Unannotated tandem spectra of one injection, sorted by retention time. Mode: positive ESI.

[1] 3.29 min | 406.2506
m_z <- c(129.0478, 145.0627, 150.1574, 157.0775, 159.0178, 179.1117, 193.0459, 206.1289, 207.0980, 237.0766, 277.1501, 294.1786, 302.9866, 309.0810, 351.1227, 351.1386, 356.2740, 362.0740, 372.3468, 378.0769, 385.1683, 387.0064, 387.1703, 404.1852, 406.2539)
int <- c(45, 42, 37, 37, 50, 60, 79, 46, 42, 33, 50, 42, 62, 28, 44, 48, 42, 55, 43, 44, 28, 52, 56, 52, 100)

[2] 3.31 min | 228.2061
m_z <- c(84.0417, 105.0165, 138.0953, 145.9321, 149.0579, 150.0227, 156.1370, 158.0987, 183.1574, 186.9890, 211.0960, 228.2076)
int <- c(19, 5, 25, 21, 100, 5, 28, 28, 46, 28, 17, 46)

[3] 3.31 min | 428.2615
m_z <- c(89.0593, 94.0758, 101.0573, 103.0396, 103.0785, 125.0573, 133.0845, 134.0874, 146.0926, 147.1005, 155.1049, 161.1139, 175.0852, 177.1125, 191.1202, 199.1270, 205.1327, 264.1807, 287.1823, 303.1212, 309.1870, 347.1194, 362.2184, 368.2188, 369.2553, 370.2464, 372.1248, 389.1724)
int <- c(23, 11, 12, 22, 7, 8, 100, 7, 11, 8, 15, 8, 7, 32, 23, 8, 8, 8, 11, 7, 7, 8, 7, 10, 10, 9, 17, 8)

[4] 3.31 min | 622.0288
m_z <- c(149.0039, 165.9424, 177.1004, 203.1088, 232.9281, 244.1448, 251.1132, 274.9291, 289.9500, 291.9557, 325.1849, 327.0780, 331.9509, 352.0212, 352.9382, 371.2373, 393.9760, 407.1886, 413.9671, 422.2990, 453.9660, 463.2036, 475.9872, 497.8342, 539.9973, 541.0011, 582.2824, 622.0343)
int <- c(5, 5, 7, 5, 7, 4, 6, 6, 5, 4, 4, 5, 5, 4, 6, 5, 7, 7, 13, 6, 4, 7, 6, 5, 7, 4, 6, 100)

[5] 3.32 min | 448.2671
m_z <- c(102.0489, 104.0341, 120.0779, 132.0969, 133.0847, 134.0741, 157.1023, 164.9142, 177.1135, 178.1087, 193.0477, 194.0464, 195.0917, 210.1179, 237.0756, 241.1077, 254.1291, 267.1170, 277.1740, 331.1713, 369.1472, 406.4115, 413.1872, 425.4581, 431.1916, 432.1884, 433.2025, 439.2445)
int <- c(24, 22, 21, 23, 52, 21, 23, 25, 81, 22, 100, 31, 22, 36, 43, 22, 23, 26, 27, 23, 21, 26, 24, 32, 100, 54, 21, 47)

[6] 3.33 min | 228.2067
m_z <- c(149.0648, 156.1528, 175.0960, 183.1538, 184.1515, 209.1165, 211.1245)
int <- c(36, 34, 39, 100, 63, 42, 41)

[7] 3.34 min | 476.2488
m_z <- c(160.9903, 185.1181, 189.0461, 193.0459, 195.1017, 196.0995, 215.1374, 219.1217, 228.1199, 229.1638, 233.0757, 239.1010, 251.1296, 325.1144, 325.1490, 341.2229, 383.0618, 383.2375, 391.1519, 402.0644, 413.1702, 431.3236, 432.2062, 443.1881, 453.2387, 473.2518, 474.1190, 476.2471)
int <- c(17, 18, 27, 76, 24, 20, 20, 23, 49, 19, 25, 20, 23, 19, 20, 28, 36, 24, 18, 21, 19, 20, 37, 20, 18, 19, 18, 100)

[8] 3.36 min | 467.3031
m_z <- c(89.0593, 103.0393, 133.0859, 133.1182, 134.0905, 165.0926, 177.1113, 199.1151, 218.0965, 221.1385, 239.1184, 243.1445, 261.1241, 261.9441, 265.1235, 265.1600, 296.1957, 309.1918, 375.2244, 448.2874, 450.2703, 458.7863, 459.2861, 459.7852, 461.2717, 464.2658, 465.2122, 467.3018)
int <- c(10, 20, 100, 17, 8, 10, 39, 10, 13, 18, 8, 9, 9, 13, 10, 15, 10, 19, 9, 9, 23, 15, 23, 13, 10, 10, 15, 20)

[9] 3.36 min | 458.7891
m_z <- c(89.0580, 90.0615, 103.0390, 103.0628, 132.0701, 132.1039, 133.0840, 134.0884, 177.1084, 185.1243, 190.1273, 193.0484, 199.1188, 203.0785, 217.1173, 221.1349, 223.1271, 243.1545, 327.2055, 350.2018, 375.1965, 416.7526, 441.2641, 442.2703, 450.2859, 451.2747, 455.7469, 457.0898)
int <- c(71, 22, 21, 19, 20, 22, 100, 24, 82, 20, 28, 20, 18, 26, 30, 31, 19, 17, 27, 17, 18, 17, 19, 40, 17, 17, 23, 16)

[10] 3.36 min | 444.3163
m_z <- c(101.0594, 103.0319, 103.0800, 117.0876, 133.0807, 147.0961, 161.1155, 164.1004, 177.1118, 192.1326, 193.1233, 195.1003, 205.1252, 217.0610, 228.1353, 229.1246, 238.1428, 305.1052, 309.0264, 316.1627, 318.1810, 321.1429, 410.1784, 425.2456, 426.2674, 427.2888, 428.2911, 444.3170)
int <- c(21, 27, 26, 20, 29, 26, 33, 18, 27, 25, 18, 27, 24, 20, 22, 41, 33, 19, 18, 17, 21, 27, 21, 18, 23, 100, 29, 83)

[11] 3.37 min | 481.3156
m_z <- c(89.0554, 133.0853, 134.0881, 174.0756, 177.1077, 210.0916, 247.0892, 251.1217, 267.1022, 277.1394, 297.1966, 309.1341, 309.1838, 321.2039, 322.0866, 363.2003, 365.1278, 373.0964, 409.2545, 411.1423, 428.7220, 437.1437, 445.2130, 447.1812, 459.7969, 472.8151, 479.2493, 479.7493)
int <- c(23, 29, 21, 18, 16, 21, 22, 32, 20, 12, 14, 17, 18, 17, 33, 28, 21, 18, 17, 17, 24, 11, 16, 17, 18, 32, 100, 45)

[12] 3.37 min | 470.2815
m_z <- c(86.0963, 89.0527, 90.0674, 133.0859, 134.0897, 147.1001, 177.1112, 188.1112, 201.0699, 219.1533, 229.0750, 232.1288, 237.0758, 238.1438, 254.1441, 279.1862, 309.1880, 331.1631, 341.7049, 345.1523, 353.1690, 361.1506, 371.2445, 373.1189, 428.2627, 450.7732, 458.7866, 461.2677)
int <- c(60, 86, 50, 100, 90, 43, 59, 66, 38, 45, 52, 55, 40, 42, 82, 44, 49, 46, 49, 41, 39, 39, 38, 53, 41, 46, 64, 78)

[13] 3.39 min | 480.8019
m_z <- c(89.0580, 89.0784, 95.0525, 124.0763, 131.0683, 133.0850, 134.0916, 146.0920, 155.0965, 177.1094, 178.1194, 179.1361, 197.0891, 199.1232, 221.1420, 228.1116, 243.1512, 265.1652, 283.1775, 294.6848, 330.9182, 367.2407, 376.7552, 448.1348, 460.2680, 472.2854, 472.7924, 479.2373)
int <- c(15, 10, 10, 16, 12, 100, 12, 16, 20, 81, 11, 10, 10, 16, 30, 14, 11, 27, 12, 12, 10, 10, 9, 9, 10, 14, 35, 22)

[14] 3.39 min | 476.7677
m_z <- c(89.0564, 103.0365, 133.0812, 177.1095, 193.0506, 194.0499, 195.0344, 207.1220, 219.1247, 221.1274, 262.0824, 273.1697, 290.1774, 294.6849, 295.1485, 296.1707, 298.0832, 313.1821, 357.1172, 380.0793, 392.1790, 422.2151, 426.7127, 445.7417, 466.2971, 474.2662, 474.3918, 475.1751)
int <- c(55, 44, 67, 38, 100, 39, 41, 85, 58, 41, 57, 42, 51, 47, 42, 45, 39, 55, 48, 45, 62, 45, 52, 63, 59, 66, 41, 38)

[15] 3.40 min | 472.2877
m_z <- c(89.0595, 103.0786, 124.0786, 131.0671, 133.0858, 141.0141, 146.0927, 147.1025, 155.0999, 160.1366, 167.0978, 175.0972, 177.1102, 191.1253, 193.0506, 199.1261, 200.1319, 205.1398, 221.1356, 265.1656, 299.1066, 369.1583, 382.7023, 385.2477, 397.0734, 397.2383, 427.2897, 472.2862)
int <- c(48, 8, 9, 7, 100, 7, 15, 27, 9, 8, 7, 18, 43, 8, 19, 8, 9, 10, 36, 12, 7, 7, 8, 7, 7, 12, 9, 19)

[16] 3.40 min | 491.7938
m_z <- c(89.0638, 133.0823, 147.1026, 155.0958, 178.1136, 193.0470, 193.0786, 194.0591, 221.1407, 237.0714, 238.0821, 243.1495, 254.1439, 281.1001, 366.2592, 450.2650, 458.7802, 472.3127, 475.2136, 476.2173, 477.2169, 480.7912, 481.7996, 483.2743, 484.2855, 489.3486, 489.8227, 491.7934)
int <- c(21, 48, 6, 6, 11, 100, 7, 5, 19, 19, 14, 6, 6, 6, 6, 6, 5, 16, 46, 8, 10, 6, 6, 9, 13, 6, 7, 7)

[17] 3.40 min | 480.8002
m_z <- c(89.0592, 89.0827, 103.0420, 133.0842, 147.0628, 147.1049, 155.0928, 177.1080, 198.8903, 199.1302, 201.1109, 209.1329, 221.1521, 231.1407, 235.1117, 243.1437, 256.1735, 276.1561, 309.1927, 404.2651, 411.7529, 443.0746, 465.2766, 472.2892, 477.4825, 479.2351, 479.2750, 480.8031)
int <- c(100, 21, 49, 76, 34, 21, 25, 40, 33, 35, 22, 20, 20, 20, 22, 45, 26, 20, 53, 27, 26, 26, 20, 27, 33, 40, 25, 31)

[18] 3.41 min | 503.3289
m_z <- c(117.0555, 119.0678, 127.0905, 131.0673, 133.0834, 175.0968, 175.1305, 206.1338, 217.0721, 228.1217, 245.0809, 267.1540, 302.0380, 331.1257, 341.2621, 347.1944, 373.1872, 448.2321, 461.1527, 483.1650, 483.1902, 485.2243, 488.2228, 494.8125, 501.2581, 501.5948, 501.7661, 503.3283)
int <- c(29, 21, 38, 37, 100, 63, 30, 23, 27, 47, 39, 31, 23, 22, 26, 24, 21, 42, 22, 23, 31, 28, 23, 65, 23, 30, 46, 50)

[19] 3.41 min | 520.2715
m_z <- c(173.1323, 180.1264, 193.0339, 209.0117, 223.0598, 229.1200, 233.0733, 243.1441, 282.2232, 292.0756, 300.9087, 320.1631, 327.0600, 328.1925, 333.1662, 335.1878, 344.1808, 371.2238, 466.0679, 475.2163, 475.2464, 483.7966, 491.2682, 491.7688, 500.2810, 503.2220, 512.2835, 520.2764)
int <- c(10, 6, 7, 9, 9, 6, 8, 10, 11, 6, 7, 9, 8, 8, 9, 7, 9, 6, 7, 15, 9, 14, 11, 9, 15, 8, 7, 100)

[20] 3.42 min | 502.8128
m_z <- c(89.0588, 117.0524, 131.0696, 133.0848, 134.0872, 175.0941, 177.1114, 178.1144, 199.1237, 210.1218, 221.1353, 230.0754, 232.1344, 243.1487, 253.1655, 254.1411, 265.1628, 266.1646, 283.1721, 353.1893, 397.2494, 441.2691, 459.2891, 469.1765, 494.3059, 500.2126, 501.2609, 502.8189)
int <- c(75, 6, 10, 100, 12, 10, 62, 12, 10, 12, 32, 6, 11, 8, 6, 12, 11, 8, 16, 7, 8, 8, 6, 7, 26, 8, 18, 14)

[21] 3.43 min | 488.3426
m_z <- c(89.0550, 101.0615, 103.0369, 131.0722, 132.1073, 133.0821, 155.0372, 155.0685, 177.1259, 188.0903, 191.1261, 193.0525, 193.0954, 225.1229, 226.1100, 238.1714, 285.1243, 311.2181, 341.1805, 405.1916, 423.9960, 451.1449, 471.3151, 473.4727, 482.4457, 483.2728, 486.3151, 488.3465)
int <- c(25, 17, 32, 18, 17, 29, 15, 24, 16, 17, 18, 16, 16, 17, 27, 15, 16, 17, 17, 18, 16, 17, 40, 17, 16, 25, 18, 100)

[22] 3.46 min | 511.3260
m_z <- c(103.0370, 103.0738, 115.0716, 132.0969, 133.0858, 145.0986, 177.1114, 194.0952, 221.1439, 232.1228, 252.1621, 253.0547, 261.1769, 295.6868, 333.0661, 347.7116, 367.1945, 432.2693, 450.9460, 453.1823, 458.7831, 462.2296, 494.3354, 494.8096, 503.3184, 504.3108, 505.2997, 509.2899)
int <- c(80, 56, 60, 55, 89, 47, 98, 52, 47, 60, 55, 48, 46, 59, 47, 45, 51, 64, 48, 48, 48, 47, 50, 60, 100, 61, 65, 49)

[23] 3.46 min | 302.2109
m_z <- c(110.8804, 127.0348, 153.0843, 156.1018, 171.1046, 188.9336, 197.1098, 205.1219, 208.8817, 241.1858, 249.1810, 255.2055, 257.1751, 263.1275, 263.1896, 282.0449, 300.1917, 302.2114)
int <- c(20, 2, 24, 18, 13, 15, 9, 4, 9, 13, 13, 15, 19, 10, 13, 18, 9, 100)

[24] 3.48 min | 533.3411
m_z <- c(89.0581, 131.0689, 133.0840, 134.9893, 144.0787, 177.1122, 178.1147, 193.0472, 237.0776, 265.9491, 281.0965, 295.1866, 295.6797, 298.1741, 309.1922, 353.1718, 353.2166, 475.2169, 508.1379, 515.3398, 516.3078, 516.3419, 516.8236, 519.2488, 524.8361, 525.3264, 527.7966, 531.2491)
int <- c(23, 17, 57, 13, 12, 64, 13, 100, 71, 12, 17, 13, 14, 15, 16, 13, 15, 13, 11, 52, 32, 12, 13, 59, 27, 31, 14, 12)

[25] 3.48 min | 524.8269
m_z <- c(89.0606, 113.0609, 133.0859, 147.0894, 162.0865, 173.0919, 175.0909, 177.1092, 219.1230, 221.1336, 234.1527, 243.1549, 265.1708, 309.1820, 321.1626, 333.0601, 338.7157, 349.0266, 352.1962, 430.0759, 487.2975, 503.3203, 508.4610, 516.3231, 522.2458, 523.2520, 523.2857, 524.8210)
int <- c(98, 28, 70, 22, 26, 21, 26, 100, 19, 69, 25, 24, 29, 18, 31, 42, 29, 19, 23, 25, 23, 22, 47, 29, 26, 36, 36, 43)

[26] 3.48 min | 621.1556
m_z <- c(95.0842, 120.0756, 133.0934, 183.9442, 189.0982, 191.1031, 219.1423, 228.1319, 247.9939, 250.1818, 281.1467, 289.9448, 290.9276, 309.2079, 310.1792, 311.0771, 334.0670, 359.1770, 381.0341, 413.9764, 441.1334, 455.9799, 460.2972, 511.2462, 558.0075, 604.2828, 612.7841, 619.2909)
int <- c(21, 19, 18, 18, 15, 16, 20, 15, 15, 20, 16, 20, 18, 24, 14, 100, 15, 16, 19, 14, 15, 25, 17, 19, 36, 21, 15, 20)

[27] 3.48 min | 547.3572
m_z <- c(86.0919, 133.0855, 134.0816, 177.1155, 187.1436, 217.1077, 274.1829, 309.1850, 311.0853, 327.2014, 333.0691, 373.1657, 386.0530, 431.1515, 458.2908, 465.0574, 482.2788, 483.2777, 485.2471, 498.3178, 501.0495, 524.8243, 528.3020, 542.9390, 544.2060, 545.3784, 545.7877, 547.3589)
int <- c(33, 100, 39, 78, 27, 31, 34, 73, 30, 30, 63, 27, 35, 44, 33, 31, 37, 28, 43, 29, 32, 30, 27, 41, 29, 29, 33, 34)

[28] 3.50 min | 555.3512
m_z <- c(86.0993, 89.0589, 133.0864, 146.0952, 155.1019, 166.0894, 177.1131, 178.1141, 221.1359, 222.1398, 231.1223, 232.1276, 265.1641, 309.1754, 398.2480, 463.2571, 471.7983, 510.1267, 529.3384, 546.8367, 547.3405, 547.8398, 549.3113, 549.8096, 549.8385, 553.6487, 553.7094, 555.3538)
int <- c(12, 37, 100, 10, 11, 11, 54, 16, 24, 14, 10, 13, 17, 10, 9, 10, 8, 10, 9, 41, 48, 15, 17, 10, 9, 14, 11, 50)

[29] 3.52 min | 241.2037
m_z <- c(123.1148, 163.1075, 165.0869, 200.2012, 205.1176, 206.1329, 207.1320, 207.8152, 241.2061)
int <- c(37, 13, 22, 12, 17, 5, 7, 5, 100)

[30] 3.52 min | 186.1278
m_z <- c(84.0426, 96.0915, 97.1015, 121.1011, 127.0884, 128.0929, 128.9783, 142.0809, 145.1045, 145.9447, 163.1121, 164.1149, 164.9757, 169.1209, 181.1211, 186.1296)
int <- c(9, 12, 10, 14, 11, 11, 13, 12, 28, 10, 42, 17, 2, 11, 8, 100)

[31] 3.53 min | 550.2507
m_z <- c(89.0606, 99.0573, 103.0373, 115.9598, 163.0955, 165.0986, 177.1080, 181.0974, 187.9670, 193.0431, 233.1323, 237.0754, 243.1246, 331.0829, 333.1404, 347.1870, 354.2236, 395.8091, 450.8100, 480.2816, 482.9787, 490.1359, 493.2993, 502.2730, 504.3069, 530.2689, 547.3634, 550.2551)
int <- c(100, 55, 77, 72, 60, 40, 76, 49, 48, 80, 64, 45, 48, 55, 55, 43, 42, 54, 38, 37, 60, 42, 37, 44, 56, 42, 62, 97)

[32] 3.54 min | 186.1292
m_z <- c(96.0886, 100.0601, 121.1012, 127.0829, 139.1095, 140.0799, 145.1034, 146.1051, 161.0957, 162.9033, 162.9826, 163.1142, 181.1248, 186.1304)
int <- c(15, 20, 27, 18, 19, 6, 33, 22, 22, 15, 8, 100, 21, 27)

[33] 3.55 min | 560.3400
m_z <- c(89.0593, 90.0694, 133.0838, 134.0618, 177.1131, 191.1287, 193.0463, 197.0816, 205.1434, 219.0614, 221.1427, 227.1225, 235.1576, 237.0750, 243.1468, 282.0407, 283.1812, 327.2244, 353.2191, 366.2282, 371.2214, 371.6737, 516.1182, 519.5967, 526.3155, 530.3386, 539.7587, 557.8393)
int <- c(75, 22, 100, 21, 91, 23, 50, 28, 23, 21, 28, 23, 22, 30, 26, 25, 29, 26, 25, 25, 28, 22, 22, 30, 21, 24, 26, 22)

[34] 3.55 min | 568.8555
m_z <- c(89.0588, 102.0622, 103.0370, 131.0719, 133.0840, 151.0959, 161.0931, 166.0879, 177.0593, 177.1103, 178.1233, 210.1101, 222.1428, 232.1318, 265.1826, 279.1446, 314.9427, 317.7195, 328.2136, 333.0238, 351.2029, 361.2071, 434.2274, 449.7745, 472.2570, 487.2728, 563.1750, 565.6012)
int <- c(34, 46, 100, 35, 96, 31, 33, 65, 46, 76, 33, 35, 49, 41, 38, 57, 31, 44, 33, 36, 33, 33, 43, 35, 38, 36, 35, 80)

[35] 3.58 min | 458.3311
m_z <- c(99.0758, 101.0621, 103.0721, 115.0759, 117.0858, 133.0871, 161.1175, 175.1332, 177.1091, 196.0565, 205.1466, 231.0073, 251.0889, 263.0661, 345.2043, 347.0381, 361.2095, 370.1863, 405.2368, 411.2643, 422.1142, 438.2956, 441.2212, 441.3064, 442.3095, 456.1992, 456.3103, 458.3295)
int <- c(28, 21, 35, 20, 25, 23, 19, 19, 46, 24, 22, 20, 18, 18, 20, 24, 19, 19, 22, 18, 27, 20, 24, 100, 29, 25, 43, 83)

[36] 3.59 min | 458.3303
m_z <- c(101.0578, 103.0740, 126.0618, 140.0656, 147.0987, 160.1020, 171.0076, 220.1625, 242.9375, 263.1875, 268.9357, 277.1471, 279.2108, 321.0609, 329.0917, 345.1169, 361.1346, 367.1431, 373.1795, 393.9854, 397.1812, 412.1670, 415.2209, 423.2332, 424.2539, 441.3127, 456.3039, 458.3298)
int <- c(27, 31, 42, 29, 97, 24, 24, 23, 24, 29, 24, 50, 31, 23, 24, 27, 29, 30, 25, 28, 49, 24, 29, 40, 27, 92, 24, 100)

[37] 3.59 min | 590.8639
m_z <- c(89.0564, 103.0377, 124.0760, 133.0819, 155.0979, 170.0180, 177.1130, 178.1198, 220.1267, 221.1375, 267.1679, 307.1734, 327.2047, 343.1169, 385.2036, 429.2682, 441.2688, 474.2690, 479.1210, 502.8102, 521.2830, 524.8134, 540.3107, 555.1926, 574.3624, 588.3486, 589.3059, 589.3494)
int <- c(38, 57, 27, 78, 32, 16, 100, 18, 23, 59, 23, 16, 21, 18, 17, 20, 18, 19, 18, 19, 33, 19, 18, 16, 16, 28, 24, 24)

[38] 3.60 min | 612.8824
m_z <- c(89.0513, 116.0716, 117.0900, 124.0815, 131.0696, 132.0741, 133.0866, 134.0864, 177.1111, 210.1141, 221.1368, 221.2094, 265.1618, 277.1704, 297.1985, 309.1990, 317.7182, 341.1199, 357.1220, 358.0266, 380.1280, 428.1417, 568.8453, 571.8253, 590.5125, 604.3684, 611.3245, 612.8846)
int <- c(19, 15, 19, 17, 17, 22, 100, 19, 38, 19, 27, 18, 29, 19, 18, 22, 15, 13, 13, 18, 15, 15, 14, 13, 13, 17, 57, 28)

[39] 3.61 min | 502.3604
m_z <- c(103.1040, 133.0842, 134.0854, 147.1003, 161.1364, 191.1296, 201.1655, 205.1367, 205.1561, 209.1160, 220.0961, 221.1318, 249.1657, 283.1683, 287.1613, 299.2189, 331.9335, 385.0821, 427.3009, 458.0388, 458.2899, 482.2316, 482.2556, 485.2798, 485.3361, 486.3269, 487.3567, 502.3559)
int <- c(19, 10, 15, 14, 21, 14, 16, 13, 16, 15, 14, 15, 11, 14, 10, 12, 11, 18, 14, 13, 12, 12, 9, 19, 66, 33, 18, 100)

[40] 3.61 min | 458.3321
m_z <- c(89.0602, 101.0605, 117.0918, 133.0845, 161.1151, 203.1058, 215.0732, 221.1042, 226.1035, 227.0343, 237.1750, 244.1196, 256.0989, 257.1263, 308.2192, 313.0484, 394.1733, 395.1387, 403.2456, 412.1952, 424.2013, 435.2372, 441.3144, 441.3972, 442.3225, 443.2961, 456.2871, 458.3365)
int <- c(41, 19, 25, 34, 21, 21, 22, 15, 17, 18, 19, 21, 20, 18, 16, 16, 16, 17, 19, 18, 20, 16, 100, 25, 22, 19, 21, 76)

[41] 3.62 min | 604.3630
m_z <- c(80.0534, 89.0553, 129.1258, 133.0810, 177.1138, 198.1305, 203.1286, 206.1314, 221.1374, 237.1433, 259.0864, 265.1518, 281.1026, 283.1476, 315.8956, 321.0521, 340.2044, 349.0350, 349.1723, 372.1424, 397.2421, 433.0526, 437.0020, 450.3057, 464.2629, 465.2115, 471.0150, 593.8484)
int <- c(38, 59, 38, 78, 100, 48, 43, 32, 29, 44, 48, 35, 53, 39, 32, 34, 33, 32, 31, 38, 43, 36, 41, 30, 29, 33, 30, 35)

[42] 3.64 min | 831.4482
m_z <- c(86.0979, 91.0582, 169.1302, 171.0777, 208.0944, 221.0239, 225.0824, 250.1321, 280.1079, 307.1884, 344.1822, 357.0921, 359.9953, 373.1947, 401.1046, 434.2523, 458.2596, 513.2219, 547.7794, 586.8670, 671.4396, 681.2206, 700.3273, 763.1714, 828.5484, 828.9946, 829.8929, 831.4413)
int <- c(50, 36, 49, 44, 40, 37, 40, 37, 47, 34, 67, 34, 37, 34, 36, 37, 39, 33, 33, 36, 36, 36, 39, 36, 54, 57, 64, 100)

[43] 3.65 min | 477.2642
m_z <- c(87.0445, 140.0655, 149.0936, 169.1284, 175.0923, 176.1257, 199.1297, 228.0649, 251.1714, 265.0979, 269.0571, 271.2106, 279.1403, 283.1116, 299.1252, 320.2269, 359.1906, 361.1613, 364.3202, 383.2862, 432.2364, 438.2876, 440.0428, 454.9137, 460.1422, 460.8363, 475.2264, 477.2683)
int <- c(19, 9, 7, 12, 7, 10, 9, 7, 8, 9, 10, 13, 13, 13, 8, 6, 10, 9, 9, 11, 5, 7, 8, 8, 7, 7, 10, 100)

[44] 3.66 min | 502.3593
m_z <- c(89.0633, 101.0590, 103.0746, 117.0540, 147.1007, 191.1403, 202.1128, 203.0199, 205.1471, 215.1258, 219.1076, 229.1355, 236.1611, 245.1453, 253.1674, 270.8660, 299.1431, 307.1784, 394.2498, 397.2402, 400.2784, 427.3026, 443.1510, 454.2414, 481.1953, 485.3258, 486.3253, 500.3420)
int <- c(33, 33, 53, 34, 31, 31, 36, 36, 22, 25, 27, 21, 21, 23, 26, 23, 24, 32, 24, 22, 44, 27, 28, 21, 32, 100, 25, 99)

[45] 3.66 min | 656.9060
m_z <- c(89.0584, 102.1126, 133.0871, 134.0879, 179.1095, 187.1518, 190.1613, 211.0350, 214.1283, 221.1377, 235.1214, 250.1512, 260.1038, 358.1729, 395.2439, 397.2442, 417.1442, 430.2782, 432.9720, 439.2682, 468.2514, 472.2142, 606.1542, 642.3741, 643.9000, 654.0956, 654.1594, 655.3555)
int <- c(44, 22, 100, 27, 32, 36, 20, 23, 23, 47, 26, 38, 21, 23, 30, 40, 27, 37, 20, 25, 20, 33, 21, 21, 22, 23, 39, 54)

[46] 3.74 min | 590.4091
m_z <- c(101.0683, 129.0972, 147.0962, 148.1146, 161.1188, 176.1211, 177.1149, 192.1277, 205.1435, 219.0836, 235.1501, 249.1725, 288.9292, 292.1230, 307.2192, 321.2330, 343.1389, 361.2147, 401.2149, 416.2104, 443.9857, 552.1868, 557.6381, 573.3751, 575.3337, 577.3090, 588.3929, 590.4089)
int <- c(13, 7, 7, 8, 7, 8, 6, 7, 7, 7, 7, 11, 6, 7, 7, 6, 11, 8, 10, 8, 8, 6, 8, 12, 8, 6, 7, 100)

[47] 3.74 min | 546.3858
m_z <- c(87.0414, 89.0621, 131.0709, 161.1149, 177.1127, 221.1287, 239.1410, 303.1495, 307.1685, 318.9497, 327.1972, 337.2276, 345.1615, 351.2457, 364.1801, 366.7747, 379.0612, 455.0771, 462.0324, 500.5138, 509.2297, 520.8264, 528.2631, 528.3151, 529.3689, 536.9678, 540.6649, 546.3835)
int <- c(25, 37, 14, 52, 20, 30, 31, 34, 22, 36, 22, 23, 21, 26, 22, 19, 28, 23, 12, 24, 24, 17, 35, 27, 40, 17, 41, 100)

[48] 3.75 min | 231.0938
m_z <- c(93.0676, 131.0850, 150.1395, 186.1091, 194.1545, 197.1697, 201.0691, 212.1596, 213.1702, 215.0107, 225.0368, 231.0923)
int <- c(4, 5, 5, 1, 3, 3, 4, 27, 8, 3, 2, 100)

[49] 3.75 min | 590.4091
m_z <- c(127.0823, 147.1039, 163.0882, 176.1027, 177.1117, 191.1231, 219.0672, 228.1475, 231.0851, 233.1006, 237.1836, 263.1872, 275.1291, 289.1726, 290.1510, 341.2270, 412.3004, 457.2132, 489.7818, 526.3128, 543.3384, 571.2473, 573.3810, 580.7708, 582.7706, 588.4057, 588.7549, 590.4089)
int <- c(22, 70, 28, 25, 24, 20, 20, 19, 33, 37, 23, 52, 33, 19, 21, 27, 28, 20, 25, 28, 23, 29, 72, 19, 39, 46, 37, 100)

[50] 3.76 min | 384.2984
m_z <- c(117.0881, 129.0935, 155.1017, 179.1045, 192.1061, 199.1091, 203.1749, 238.1173, 253.1174, 265.1813, 287.0051, 289.0761, 291.2155, 316.2063, 320.2052, 329.1801, 332.1455, 340.1911, 341.2423, 342.0110, 343.0451, 346.1685, 347.1521, 349.1942, 359.8967, 365.1955, 367.2652, 368.2602)
int <- c(56, 27, 25, 41, 28, 21, 23, 25, 26, 19, 22, 21, 20, 25, 20, 33, 24, 20, 24, 25, 19, 22, 25, 30, 33, 26, 100, 25)

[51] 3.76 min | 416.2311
m_z <- c(107.9639, 127.0796, 163.1126, 176.8944, 191.1086, 192.1079, 219.0939, 233.0937, 233.1178, 250.1557, 261.1106, 271.1687, 290.3336, 300.1604, 317.1836, 334.1665, 335.1910, 345.1666, 351.1809, 370.2162, 373.1935, 375.2303, 379.1700, 379.2027, 383.2056, 414.1781, 414.2193, 414.3315)
int <- c(30, 23, 32, 24, 100, 24, 57, 23, 22, 29, 23, 28, 30, 20, 26, 24, 23, 43, 40, 20, 59, 21, 25, 21, 20, 40, 26, 26)

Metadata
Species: Homo sapiens
MS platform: maXis
Preparation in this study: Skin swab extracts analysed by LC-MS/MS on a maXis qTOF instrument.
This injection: material: skin swab extract
Study: skin swabs
Accession: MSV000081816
